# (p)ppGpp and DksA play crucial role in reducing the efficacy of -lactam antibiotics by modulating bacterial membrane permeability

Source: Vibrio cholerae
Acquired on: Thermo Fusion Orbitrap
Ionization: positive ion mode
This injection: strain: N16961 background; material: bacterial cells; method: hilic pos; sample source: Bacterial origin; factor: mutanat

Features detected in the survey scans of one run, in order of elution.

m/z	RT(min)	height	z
81.0700	7.74	5.3e3	-
132.1020	7.77	1.5e4	-
73.0843	7.77	1.3e4	-
356.7722	7.77	1.2e4	-
83.0605	7.77	1.1e4	-
374.7956	7.77	1.0e4	-
268.8055	7.77	8.2e3	-
586.7374	7.77	7.1e3	-
474.6866	7.77	6.1e3	-
261.0371	7.77	5.4e3	-
382.7959	7.77	5.4e3	-
240.8598	7.77	5.3e3	-
274.8265	7.80	2.3e4	-
358.9801	7.80	1.6e4	-
433.2416	7.80	1.4e4	-
334.7824	7.80	1.0e4	-
158.0965	7.80	8.6e3	-
318.8164	7.80	7.7e3	-
220.8573	7.80	6.6e3	-
460.7572	7.80	6.6e3	-
236.8885	7.80	5.4e3	-
215.2230	7.83	2.7e4	-
156.0768	7.83	1.9e4	-
332.7851	7.83	1.6e4	-
234.8913	7.83	1.2e4	-
276.8239	7.83	9.7e3	-
141.1387	7.83	9.1e3	-
414.7307	7.83	8.0e3	-
564.7552	7.83	6.9e3	-
538.7317	7.83	5.8e3	-
278.8810	7.83	5.3e3	-
218.8600	7.86	1.9e4	-
350.7511	7.86	1.4e4	-
90.1108	7.86	1.2e4	-
138.0663	7.86	1.2e4	-
312.7952	7.86	9.7e3	-
108.0557	7.86	7.9e3	-
270.8028	7.86	7.7e3	-
298.8710	7.86	7.3e3	-
306.2428	7.86	7.0e3	-
289.1412	7.86	6.4e3	-
392.7670	7.86	6.3e3	-
94.9297	7.89	4.8e4	-
96.9219	7.89	2.8e4	-
352.7484	7.89	1.5e4	-
316.8370	7.89	1.1e4	-
314.7923	7.89	7.7e3	-
512.7079	7.89	5.4e3	-
450.7075	7.89	5.2e3	-
158.9220	7.92	2.3e4	-
152.8883	7.92	9.1e3	-
212.8440	7.92	7.4e3	-
256.8339	7.92	6.3e3	-
552.6611	7.92	5.8e3	-
416.7282	7.92	5.5e3	-
416.2150	7.95	1.1e4	-
358.7698	7.95	9.6e3	-
196.8779	7.98	4.1e4	-
348.7591	7.98	1.5e4	-
218.8660	7.98	6.0e3	-
136.0618	8.01	4.1e4	-
390.7695	8.01	8.2e3	-
227.2230	8.01	6.1e3	-
113.0710	8.01	5.9e3	-
415.2116	8.04	3.6e4	-
473.2647	8.04	1.2e4	-
85.0762	8.04	7.6e3	-
308.7844	8.04	5.7e3	-
292.7926	8.07	2.1e4	-
254.8365	8.07	1.5e4	-
86.0966	8.07	1.1e4	-
418.7726	8.07	6.3e3	-
370.7199	8.07	6.2e3	-
466.6815	8.07	5.6e3	-
568.6350	8.07	5.3e3	-
284.7794	8.09	9.6e3	-
330.7665	8.09	7.9e3	-
198.8760	8.09	7.6e3	-
221.1384	8.09	7.3e3	-
272.8080	8.09	7.2e3	-
611.1848	8.09	5.3e3	-
294.7899	8.12	1.6e4	-
90.0551	8.12	1.1e4	-
210.8469	8.12	8.4e3	-
294.8549	8.12	6.8e3	-
392.7489	8.12	6.5e3	-
492.7052	8.12	5.8e3	-
542.6115	8.12	5.7e3	-
366.7251	8.15	1.4e4	-
368.7224	8.15	1.3e4	-
175.1329	8.15	1.2e4	-
133.1336	8.15	1.1e4	-
394.2895	8.15	1.0e4	-
103.1231	8.15	7.9e3	-
101.0710	8.15	5.2e3	-
194.1176	8.18	4.0e4	-
286.7767	8.18	1.1e4	-
378.6752	8.18	6.3e3	-
394.7464	8.18	6.0e3	-
328.7691	8.21	9.9e3	-
334.3034	8.21	7.8e3	-
442.6549	8.21	7.3e3	-
402.7019	8.21	6.0e3	-
252.8574	8.21	5.2e3	-
216.8678	8.24	1.9e4	-
161.1285	8.24	1.2e4	-
203.0855	8.24	9.8e3	-
394.3469	8.24	6.8e3	-
144.1020	8.24	5.8e3	-
300.8117	8.24	5.5e3	-
297.0582	8.27	9.9e3	-
306.7872	8.27	9.0e3	-
350.7566	8.27	7.2e3	-
115.0503	8.27	5.9e3	-
251.9811	8.30	7.0e3	-
430.7048	8.33	5.2e3	-
145.1336	8.36	7.3e3	-
406.7436	8.36	6.6e3	-
434.7465	8.36	5.6e3	-
174.8960	8.39	3.3e4	-
234.8339	8.39	1.7e4	-
484.2543	8.39	7.0e3	-
323.2987	8.39	6.7e3	-
404.6991	8.39	6.6e3	-
176.8941	8.39	6.4e3	-
518.7290	8.39	6.2e3	-
530.6794	8.39	5.4e3	-
124.0394	8.42	3.0e4	-
270.8104	8.42	1.5e4	-
133.0972	8.42	7.3e3	-
305.2517	8.42	5.9e3	-
260.1970	8.45	2.0e4	-
195.1228	8.48	1.0e4	-
336.9491	8.48	5.7e3	-
102.0915	8.51	6.3e4	1
84.0809	8.51	4.8e4	-
280.9833	8.51	1.7e4	-
207.0507	8.51	1.3e4	-
100.0758	8.51	1.2e4	-
356.9131	8.51	9.9e3	-
282.9805	8.51	8.6e3	-
265.0093	8.51	7.1e3	-
282.2792	8.51	6.8e3	-
130.0863	8.54	8.3e4	-
128.0707	8.54	2.2e4	-
99.0918	8.54	1.8e4	-
296.9572	8.54	1.4e4	-
137.0459	8.54	1.1e4	-
354.9157	8.54	1.0e4	-
115.0867	8.54	8.9e3	-
298.9546	8.54	7.6e3	-
129.1023	8.54	7.2e3	-
338.9420	8.54	7.2e3	-
320.9752	8.54	6.0e3	-
340.9391	8.54	5.9e3	-
430.8458	8.54	5.8e3	-
235.1904	8.54	5.5e3	-
191.1390	8.57	3.6e4	-
70.0653	8.57	1.6e4	-
189.1598	8.57	9.7e3	-
276.2534	8.57	8.8e3	-
98.0714	8.57	7.8e3	-
223.0246	8.57	7.5e3	-
418.6757	8.57	5.7e3	-
85.0649	8.57	5.3e3	-
143.0815	8.57	5.2e3	-
213.0748	8.60	1.9e4	-
146.0925	8.60	1.1e4	-
129.1136	8.60	1.0e4	-
235.0568	8.60	9.7e3	-
251.0308	8.60	8.8e3	-
127.0979	8.63	5.5e4	-
112.0870	8.63	2.5e4	-
145.1084	8.63	8.5e3	-
200.0230	8.66	3.1e4	-
344.7431	8.66	1.1e4	-
257.2476	8.66	9.5e3	-
200.1281	8.66	5.6e3	-
195.1226	8.69	7.6e3	-
212.8518	8.72	3.7e4	-
420.6730	8.72	7.0e3	-
175.1329	8.74	1.1e4	-
294.8548	8.77	5.6e3	-
308.7665	8.83	2.1e4	-
203.0855	8.83	9.0e3	-
468.6789	8.86	6.5e3	-
195.1226	8.89	9.1e3	-
366.7306	8.89	8.0e3	-
306.7400	8.89	6.6e3	-
392.7670	8.89	5.6e3	-
290.8004	8.92	1.9e4	-
408.7229	8.92	7.8e3	-
221.1536	8.92	6.6e3	-
332.8109	8.95	9.2e3	-
167.0485	8.95	5.3e3	-
508.6792	8.98	5.4e3	-
510.6764	8.98	5.2e3	-
310.7639	9.01	1.6e4	-
236.8315	9.01	7.7e3	-
94.9297	9.04	5.8e4	-
